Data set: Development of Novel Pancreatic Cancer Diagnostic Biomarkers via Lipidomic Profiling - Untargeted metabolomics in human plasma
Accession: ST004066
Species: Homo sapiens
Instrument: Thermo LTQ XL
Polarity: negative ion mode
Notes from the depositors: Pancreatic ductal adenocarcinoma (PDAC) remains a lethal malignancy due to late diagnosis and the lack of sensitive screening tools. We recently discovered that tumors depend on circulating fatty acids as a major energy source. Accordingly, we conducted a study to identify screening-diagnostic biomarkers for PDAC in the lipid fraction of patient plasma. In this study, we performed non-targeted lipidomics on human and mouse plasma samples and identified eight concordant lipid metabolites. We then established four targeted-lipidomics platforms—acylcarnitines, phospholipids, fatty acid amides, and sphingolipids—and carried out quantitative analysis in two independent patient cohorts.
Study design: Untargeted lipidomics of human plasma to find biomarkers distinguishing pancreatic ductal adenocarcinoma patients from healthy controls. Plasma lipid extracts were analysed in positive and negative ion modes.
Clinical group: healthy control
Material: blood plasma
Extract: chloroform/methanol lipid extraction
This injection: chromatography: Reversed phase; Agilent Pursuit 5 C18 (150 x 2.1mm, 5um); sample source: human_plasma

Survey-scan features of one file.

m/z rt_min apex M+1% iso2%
843.7 9.91 3.1e4 53 -
173.0 9.92 9.1e3 - -
113.0 10.05 8.2e5 2 -
103.0 10.05 3.1e4 - -
130.0 10.07 2.1e4 - -
175.0 10.08 2.1e4 - -
250.0 10.10 1.2e4 - -
249.0 10.15 2.8e5 - -
181.0 10.15 2.2e5 - -
316.9 10.15 1.4e5 - -
384.9 10.15 5.7e4 - -
238.9 10.15 2.2e4 - -
452.9 10.15 1.8e4 - -
306.9 10.15 1.8e4 - -
173.0 10.27 1.2e4 - -
831.7 10.35 4.6e4 - -
115.2 10.35 7.2e3 - -
163.0 10.36 1.1e4 - -
832.7 10.41 2.6e4 - -
103.0 10.42 8.3e3 - -
857.7 10.44 7.2e4 53 15
111.0 10.50 3.7e4 - -
666.6 10.85 5.8e4 43 -
692.6 10.85 5.5e4 - -
693.6 10.91 2.5e4 - -
250.0 11.10 1.5e4 - -
452.9 11.12 2.8e4 - -
170.9 11.12 1.4e4 - -
306.9 11.15 2.1e4 - -
242.9 11.24 1.4e4 - -
692.6 11.26 3.2e4 52 -
845.7 11.43 4.3e4 46 -
856.7 11.54 1.2e4 - -
170.9 11.78 1.2e4 - -
680.6 11.91 3.5e4 43 -
103.0 12.09 4.4e4 - -
130.0 12.09 3.2e4 - -
250.0 12.12 1.8e4 - -
316.9 12.15 2.6e5 - -
384.9 12.15 1.1e5 - -
452.9 12.15 4.8e4 - -
238.9 12.15 4.3e4 - -
306.9 12.15 3.5e4 - -
242.9 12.15 2.2e4 - -
170.9 12.15 2.0e4 - -
157.0 12.37 2.7e4 - -
163.0 12.37 1.6e4 - -
927.7 12.47 1.3e4 - -
859.7 12.49 7.0e4 50 -
111.0 12.49 3.3e4 - -
219.0 12.49 2.4e4 - -
173.0 12.49 1.5e4 - -
170.9 12.89 1.4e4 - -
250.0 13.04 1.7e4 - -
694.6 13.06 1.1e5 45 -
684.6 13.06 1.8e4 - -
111.0 13.68 1.4e4 - -
157.0 13.91 2.4e4 - -
114.0 13.91 2.4e4 - -
310.9 14.81 1.7e4 - -
310.9 15.27 1.5e4 - -
310.9 15.92 1.7e4 - -
310.9 16.35 1.5e4 - -
310.9 16.61 1.8e4 - -
170.9 16.91 2.2e4 - -
306.9 16.92 4.5e4 - -
374.9 17.03 2.1e4 - -
139.0 17.11 2.3e4 - -
344.0 17.28 4.4e4 - -
114.0 17.45 3.3e4 - -
250.0 17.45 3.1e4 - -
316.9 17.46 4.1e5 - -
384.9 17.46 1.9e5 - -
452.9 17.46 8.1e4 - -
159.0 17.55 1.5e5 - -
227.0 17.55 1.2e5 - -
295.0 17.55 5.4e4 - -
304.9 17.56 4.7e4 - -
91.0 17.63 5.3e4 - -
129.0 17.64 7.7e4 - -
219.0 17.77 4.1e4 - -
344.0 17.79 7.5e4 - -
179.0 17.79 4.1e4 - -
306.9 18.05 4.5e4 - -
306.9 18.40 4.8e4 - -
97.0 18.47 5.0e4 - -
91.0 18.67 1.8e5 - -
89.0 18.67 7.4e4 - -
97.0 18.67 6.3e4 - -
170.9 18.79 5.6e4 - -
91.0 19.12 5.5e5 - -
97.0 19.12 7.9e4 - -
170.9 19.22 5.7e4 - -
97.0 19.32 5.9e4 - -
170.9 19.45 4.5e4 - -
306.9 19.46 4.6e4 - -
97.0 19.69 5.2e4 - -
114.0 19.69 5.0e4 - -
306.9 19.79 4.8e4 - -
